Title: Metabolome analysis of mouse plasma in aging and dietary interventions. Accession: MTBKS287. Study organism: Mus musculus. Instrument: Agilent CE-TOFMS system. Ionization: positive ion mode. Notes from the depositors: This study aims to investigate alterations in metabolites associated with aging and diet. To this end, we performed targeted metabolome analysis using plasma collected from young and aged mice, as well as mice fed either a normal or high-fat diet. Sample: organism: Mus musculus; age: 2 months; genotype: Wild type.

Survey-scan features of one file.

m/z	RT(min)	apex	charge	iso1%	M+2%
84.961	27.02	3.4e3	-	-	-
134.039	27.02	3.0e3	-	-	-
165.063	27.03	7.2e3	-	-	-
135.024	27.03	3.8e3	-	-	-
111.991	27.03	2.6e3	-	-	-
165.015	27.04	2.6e3	-	-	-
93.050	27.07	3.8e3	-	-	-
67.446	27.07	2.3e3	-	-	-
67.465	27.07	2.3e3	-	-	-
66.695	27.08	4.2e3	-	-	-
125.039	27.08	3.0e3	-	-	-
153.031	27.11	6.9e3	-	-	-
116.986	27.11	4.9e3	-	-	-
135.028	27.11	3.2e3	-	-	-
64.017	27.11	3.0e3	-	-	-
425.220	27.12	6.7e3	1	25	-
116.997	27.12	5.3e3	-	-	-
66.606	27.13	4.6e3	-	-	-
297.246	27.14	2.6e3	-	-	-
153.035	27.17	7.2e3	-	-	-
66.418	27.17	5.6e3	-	-	-
162.996	27.17	4.3e3	-	-	-
87.080	27.18	2.5e3	-	-	-
67.389	27.18	2.4e3	-	-	-
107.073	27.19	3.7e3	-	-	-
164.985	27.19	2.4e3	-	-	-
83.150	27.22	2.5e3	-	-	-
69.000	27.23	4.5e3	-	-	-
457.353	27.23	3.0e3	-	-	-
201.112	27.23	2.2e3	-	-	-
165.059	27.24	6.9e3	-	-	-
64.756	27.24	2.2e3	-	-	-
135.028	27.26	3.3e3	-	-	-
297.246	27.26	2.5e3	-	-	-
385.291	27.28	2.5e3	-	-	-
116.986	27.29	5.6e3	-	-	-
66.634	27.29	4.5e3	-	-	-
68.023	27.29	4.2e3	-	-	-
425.213	27.34	6.8e3	-	-	-
66.262	27.36	8.4e3	-	-	-
